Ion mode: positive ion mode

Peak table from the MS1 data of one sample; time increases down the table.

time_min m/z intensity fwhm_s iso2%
4.31 353.229 1.2e4 2 -
4.31 369.195 4.4e3 3 -
4.32 199.187 4.8e3 41 -
4.32 115.961 3.7e3 16 -
4.34 377.230 3.4e3 2 -
4.34 262.236 1.1e4 2 -
4.34 272.936 6.5e3 2 -
4.34 218.151 4.3e3 8 -
4.35 199.183 1.1e4 3 -
4.36 104.008 3.4e3 158 -
4.37 272.933 6.7e3 8 -
4.37 115.959 3.6e3 2 -
4.37 218.148 4.1e3 2 -
4.37 229.139 3.4e3 4 -
4.38 279.092 8.1e3 8 -
4.39 163.073 3.8e3 3 -
4.39 585.269 3.8e3 2 -
4.40 687.633 4.1e3 3 -
4.40 687.390 3.7e3 2 -
4.40 245.135 3.7e3 2 -
4.41 246.151 4.5e3 3 -
4.41 216.098 4.9e3 2 -
4.42 255.010 3.6e3 16 -
4.42 236.999 5.0e3 15 -
4.43 115.960 4.2e3 15 -
4.43 210.184 3.8e3 3 -
4.45 416.351 1.2e4 2 -
4.45 126.995 4.2e3 4 -
4.46 257.131 4.4e3 2 -
4.46 657.233 4.7e3 10 -
4.47 218.151 5.1e3 3 -
4.51 90.506 3.3e3 7 -
4.51 198.940 1.6e4 1 -
4.51 316.054 1.6e4 1 -
4.51 188.917 1.3e4 1 -
4.51 101.949 1.2e4 1 -
4.51 231.907 1.0e4 8 -
4.51 318.876 1.0e4 2 -
4.51 280.095 6.3e3 2 -
4.53 273.951 3.3e3 12 -
4.54 181.120 3.8e3 3 -
4.54 177.953 4.6e3 12 -
4.56 557.219 9.6e3 3 -
4.57 231.904 6.7e3 10 -
4.58 229.139 3.4e3 22 -
4.59 257.979 3.4e3 2 -
4.60 760.581 3.4e3 9 -
4.60 112.977 1.4e4 126 -
4.61 177.953 4.5e3 4 -
4.62 272.936 7.9e3 3 -
4.62 367.137 5.6e3 3 -
4.63 282.903 4.0e3 14 -
4.64 257.975 3.5e3 9 -
4.65 250.177 1.2e4 8 -
4.65 236.999 4.8e3 7 -
4.66 301.073 4.3e3 47 -
4.67 279.092 1.0e4 14 -
4.67 219.899 3.6e3 19 -
4.69 177.949 4.8e3 23 -
4.69 282.903 3.7e3 7 -
4.70 271.188 8.3e3 3 -
4.71 231.907 6.8e3 6 -
4.72 247.176 5.1e3 2 -
4.72 218.151 4.3e3 2 -
4.73 292.150 1.6e4 3 -
4.73 583.256 4.1e3 3 -
4.73 256.954 3.3e3 26 -
4.75 165.045 6.7e3 128 -
4.75 156.040 8.8e3 263 -
4.75 236.999 5.4e3 17 -
4.76 208.943 6.1e3 178 -
4.76 255.010 3.4e3 9 -
4.76 147.034 4.2e3 138 -
4.77 359.285 4.0e3 2 -
4.78 231.904 6.1e3 3 -
4.79 219.896 3.5e3 2 -
4.80 272.933 8.3e3 71 -
4.80 282.907 4.2e3 3 -
4.81 760.581 3.3e3 11 -
4.81 255.010 3.3e3 15 -
4.83 353.156 8.8e3 2 -
4.83 218.151 4.7e3 2 -
4.83 177.953 4.5e3 7 -
4.84 219.896 3.5e3 5 -
4.84 231.907 7.4e3 6 -
4.85 229.139 3.4e3 6 -
4.86 309.130 2.1e4 2 -
4.86 279.089 7.2e3 2 -
4.86 256.954 3.6e3 26 -
4.86 98.960 3.6e3 54 -
4.86 365.275 5.3e3 3 -
4.87 240.232 4.2e3 3 -
4.87 255.153 3.5e3 4 -
4.89 256.259 3.6e3 2 -
4.90 350.137 3.8e3 3 -
4.90 171.139 3.3e3 3 -
4.91 126.990 5.0e3 42 -
4.92 218.151 4.8e3 6 -
4.93 288.287 6.7e3 3 -
4.94 282.903 4.2e3 6 -
4.95 348.080 5.9e3 4 -
4.95 219.896 3.3e3 3 -
4.95 616.430 2.0e4 3 -
4.95 614.179 1.8e4 3 -
4.95 336.570 4.8e3 4 -
4.96 700.131 8.6e3 3 -
4.96 684.162 7.6e3 4 -
4.96 344.217 4.1e3 3 -
4.97 288.287 1.1e4 3 -
4.98 245.077 5.6e3 3 -
4.98 385.305 4.8e3 3 -
5.01 188.918 1.4e4 1 -
5.01 316.053 1.3e4 2 -
5.01 318.876 1.1e4 2 -
5.01 231.907 9.2e3 13 -
5.01 151.034 9.0e3 105 -
5.01 100.111 5.1e3 2 -
5.01 375.211 4.3e3 2 -
5.02 218.151 5.0e3 4 -
5.02 255.943 1.3e4 51 -
5.02 272.257 9.3e3 2 -
5.03 219.896 3.4e3 4 -
5.03 605.547 3.3e3 5 -
5.06 257.979 3.3e3 4 -
5.06 158.960 1.1e4 119 -
5.07 229.139 4.0e3 21 -
5.07 605.551 3.4e3 12 -
5.09 279.089 7.5e3 4 -
5.09 443.233 3.5e3 3 -
5.09 244.264 4.7e3 2 -
5.10 463.230 3.4e3 2 -
5.11 537.204 1.6e4 3 13
5.11 318.105 1.1e4 3 48
5.11 535.204 1.4e4 3 -
5.12 282.907 4.7e3 3 -
5.14 214.251 1.1e4 3 -
5.14 819.194 4.2e3 2 -
5.15 819.453 4.3e3 2 -
5.16 282.903 5.1e3 21 -
5.17 348.987 6.6e3 4 -
5.17 350.985 6.1e3 4 -
5.17 329.005 3.3e3 4 -
5.17 177.951 4.3e3 30 -
5.17 388.304 3.5e3 3 -
5.18 256.299 6.7e3 3 -
5.18 327.179 4.7e3 3 -
5.19 257.972 3.3e3 3 -
5.20 288.291 1.0e4 2 -
5.20 225.911 3.6e3 11 -
5.21 219.899 3.5e3 2 -
5.22 344.278 8.7e3 3 -
5.22 185.113 6.7e3 122 -
5.23 82.013 5.9e3 132 -
5.24 231.907 6.7e3 8 -
5.25 218.148 5.1e3 13 -
5.27 255.945 1.1e4 3 -
5.27 218.151 4.8e3 4 -
5.27 605.552 3.9e3 5 -
5.28 839.666 5.4e3 3 -
5.28 839.866 3.8e3 3 -
5.28 839.463 5.8e3 3 -
5.28 839.264 5.0e3 3 -
5.28 847.052 3.9e3 3 -
5.29 126.990 4.9e3 28 -
5.30 134.116 5.5e3 125 -
5.30 225.911 3.8e3 4 -
5.31 299.282 3.8e3 3 -
5.31 298.274 2.4e4 3 -
5.31 262.252 3.4e3 2 -
5.32 320.253 1.3e4 2 -
5.32 239.966 8.3e3 256 -
5.32 219.899 3.5e3 3 -
5.32 174.127 1.6e4 3 -
5.33 369.310 4.1e3 3 -
5.33 324.234 1.7e4 3 -
5.34 168.029 5.4e3 3 -
5.34 239.161 3.4e3 3 -
5.35 301.132 4.4e3 1 -
5.36 255.942 1.2e4 12 -
5.36 453.176 3.5e3 2 -
5.36 627.533 3.7e3 87 -
5.38 177.954 3.8e3 4 -
5.39 280.263 7.4e3 3 -
5.39 218.151 5.0e3 6 -
5.40 301.072 3.3e3 5 -
5.41 282.907 3.9e3 3 -
5.41 437.192 1.9e4 3 5
5.41 415.210 6.9e3 4 -
5.41 453.168 6.4e3 3 -
5.42 229.139 3.8e3 7 -
5.42 177.951 3.8e3 5 -
5.43 429.368 2.1e4 3 -
5.43 218.148 4.0e3 2 -
5.44 346.197 1.7e4 3 -
5.45 459.466 1.4e4 2 -
5.45 293.210 4.2e3 3 -
5.45 307.126 4.1e3 3 -
5.45 482.319 3.3e3 3 -
5.45 238.109 1.6e4 3 -
5.45 325.138 4.4e3 3 -
5.45 159.076 4.3e3 3 -
5.46 605.548 4.0e3 12 -
5.47 370.293 8.8e3 2 -
5.47 301.130 4.4e3 2 -
5.47 168.029 4.2e3 3 -
5.47 288.197 3.5e3 3 -
5.48 337.234 5.3e3 6 -
5.48 218.151 4.4e3 3 -
5.49 293.206 6.4e3 5 -
5.49 229.139 3.8e3 4 -
5.51 362.886 2.1e4 2 -
5.51 88.951 2.1e4 1 -
5.51 318.875 1.2e4 1 -
5.51 188.917 1.2e4 1 -
5.51 212.070 4.5e3 1 -
5.51 192.940 4.5e3 2 -
5.51 100.110 4.1e3 1 -
5.51 77.037 3.8e3 1 -
5.52 167.011 1.4e4 118 -
5.52 110.008 1.6e4 110 -
5.52 539.209 1.0e4 3 -
5.53 459.375 6.9e3 4 -
5.54 126.989 5.1e3 45 -
5.54 256.168 4.8e3 4 -
5.54 282.903 4.2e3 2 -
5.54 256.954 3.8e3 8 -
5.55 272.200 1.2e4 3 -
5.55 177.953 3.4e3 4 -
5.55 255.942 1.2e4 5 -
5.55 229.142 4.0e3 3 -
5.57 231.907 6.7e3 23 -
5.57 218.151 5.0e3 4 -
5.58 455.384 8.9e3 3 -
5.59 272.936 7.3e3 3 -
5.60 282.903 4.1e3 2 -
5.61 382.316 1.4e4 3 -
5.61 175.133 6.5e3 3 -
5.62 236.999 4.8e3 21 -
5.62 149.058 4.5e3 3 -
5.62 396.311 3.9e3 3 -
5.63 253.629 6.7e3 2 -
5.63 104.106 6.5e3 5 -
5.63 177.951 3.8e3 9 -
5.64 115.961 6.0e3 46 -
5.64 319.155 4.3e3 3 -
5.64 303.191 3.3e3 3 -
5.64 350.254 4.4e3 8 -
5.65 760.583 3.8e3 21 -
5.65 218.148 4.4e3 8 -
5.66 282.903 3.9e3 5 -
5.66 256.954 3.4e3 4 -
5.67 518.323 8.6e3 3 -
5.68 316.322 6.5e3 3 -
5.68 325.197 4.4e3 4 -
5.69 217.104 3.7e3 48 -
5.71 384.242 1.1e4 3 -
5.71 306.295 7.9e3 3 -
5.71 401.230 4.2e3 3 -
5.71 211.204 4.1e3 3 -
5.71 241.178 3.6e3 3 -
5.71 256.954 3.5e3 5 -
5.73 627.527 3.9e3 4 -
5.73 760.582 3.4e3 10 -
5.74 149.059 8.3e3 3 -
5.74 416.337 2.0e4 3 -
5.75 445.339 4.1e3 4 -
5.76 393.261 5.4e3 3 -
5.76 126.995 4.3e3 3 -
5.76 396.298 1.3e4 3 -
5.76 282.907 4.2e3 3 -
5.76 359.234 3.5e3 10 -
5.77 242.285 8.1e3 3 -
5.77 452.274 7.7e3 3 -
5.77 218.151 4.4e3 2 -
5.79 398.315 1.2e4 3 -
5.79 420.300 4.1e3 3 -
5.80 578.272 3.4e3 4 -
5.80 266.638 1.5e4 10 -
5.81 304.297 1.3e4 3 -
5.81 258.278 8.7e3 3 -
5.82 255.942 1.1e4 21 -
5.82 432.419 5.2e3 3 -
5.82 255.193 2.4e4 3 -
5.84 256.299 6.3e3 3 -
5.84 277.236 6.6e3 2 -
5.84 322.296 5.1e3 3 -
5.85 284.295 1.2e4 3 -
5.85 322.291 4.5e3 3 47
5.85 177.954 3.5e3 9 -
5.85 321.261 1.5e4 3 -
5.85 284.292 1.3e4 3 -
5.85 527.131 8.9e3 4 12
5.86 511.156 1.4e4 3 6
5.86 325.197 1.0e4 3 -
5.86 366.319 3.3e3 3 -
5.87 415.353 1.0e4 3 -
5.87 452.276 8.4e3 4 -
5.88 478.292 1.1e4 3 -
5.88 337.274 5.4e3 4 -
5.89 424.332 3.6e3 3 -
5.90 502.291 1.4e4 3 -
5.90 516.305 5.1e3 10 -
5.90 361.272 4.8e3 3 -
5.90 391.244 4.8e3 5 -
5.90 296.293 5.7e3 3 -
5.90 604.289 5.2e3 3 -
5.90 267.139 4.2e3 8 -
5.90 321.622 3.5e3 3 -
5.91 542.322 8.6e3 3 -
5.92 544.340 2.3e4 3 -
5.92 442.351 1.2e4 4 -
5.92 291.646 8.9e3 3 -
5.92 291.196 5.3e3 3 -
5.93 272.933 7.1e3 10 -
5.93 231.904 5.6e3 3 -
5.94 218.151 3.8e3 3 -
5.94 229.142 3.8e3 2 -
5.95 255.945 1.0e4 9 -
5.95 260.638 8.7e3 3 -
5.95 605.548 4.9e3 14 -
5.96 526.292 2.0e4 3 5
5.97 229.139 4.0e3 3 -
5.98 350.318 6.0e3 3 -
5.99 473.197 1.9e4 3 -
5.99 314.304 1.7e4 3 -
5.99 500.273 1.5e4 3 -
5.99 516.237 1.1e4 4 -
5.99 460.280 8.5e3 2 -
5.99 457.400 8.4e3 3 -
5.99 303.648 8.3e3 3 -
5.99 337.274 8.0e3 4 -
5.99 524.271 7.0e3 3 -
5.99 479.186 8.5e3 4 -
5.99 497.197 8.3e3 4 -
6.00 455.187 5.5e3 4 -
6.00 540.239 4.7e3 3 -
6.00 361.272 3.8e3 4 -
6.01 518.290 3.9e3 3 -
6.01 530.292 3.8e3 2 -
6.01 88.951 1.9e4 3 -
6.01 188.917 9.9e3 1 -
6.01 231.907 8.4e3 9 -
6.01 319.194 5.6e3 3 -
6.01 100.111 4.9e3 2 -
6.01 273.956 3.8e3 4 -
6.01 77.037 3.3e3 1 -
6.02 321.624 2.3e4 3 -
6.02 520.752 2.2e4 2 -
6.02 459.353 2.0e4 3 -
6.02 558.293 1.2e4 3 -
6.02 272.159 9.8e3 3 -
6.02 483.248 9.3e3 3 -
6.02 627.295 7.6e3 2 -
6.02 520.872 7.2e3 2 -
6.02 551.314 7.1e3 2 -
6.02 588.313 6.7e3 3 55
6.02 177.955 5.1e3 6 -
6.02 544.576 4.8e3 2 -
6.02 542.563 3.4e3 2 -
6.02 539.313 1.6e4 2 -
6.02 621.283 1.4e4 3 -
6.02 313.635 9.4e3 4 -
6.02 330.122 9.0e3 4 -
6.02 628.291 8.5e3 3 -
6.02 283.657 4.5e3 4 -
6.02 333.625 4.4e3 3 -
6.02 327.077 4.4e3 4 -
6.02 643.276 4.3e3 4 71
6.03 603.292 4.6e3 4 -
6.03 281.645 4.1e3 2 -
6.03 472.341 5.6e3 3 -
6.05 436.282 1.5e4 4 -
6.05 468.372 3.5e3 3 -
6.06 236.999 4.1e3 11 -
6.06 330.334 7.0e3 3 -
6.07 218.151 3.9e3 8 -
6.07 81.520 2.2e4 109 -
6.07 225.911 4.8e3 47 -
6.07 73.531 4.3e3 120 -
6.08 386.326 5.4e3 3 -
6.09 448.342 2.3e4 3 5
6.09 217.104 3.8e3 16 -
6.09 255.942 1.1e4 6 -
6.09 605.548 5.0e3 17 -
6.10 272.933 6.9e3 13 -
6.11 282.903 3.9e3 6 -
6.11 235.169 1.5e4 3 -
6.12 376.331 1.9e4 3 -
6.12 255.945 9.7e3 4 -
6.12 398.314 7.5e3 3 -
6.13 286.307 7.3e3 3 -
6.13 508.338 1.2e4 4 -
6.13 528.309 5.2e3 2 -
6.13 273.646 4.0e3 4 -
6.13 218.148 3.7e3 5 -
6.13 268.298 3.5e3 3 -
6.13 365.136 3.3e3 4 -
6.14 246.623 1.4e4 3 -
6.14 492.239 6.6e3 3 -
6.14 449.197 5.6e3 4 -
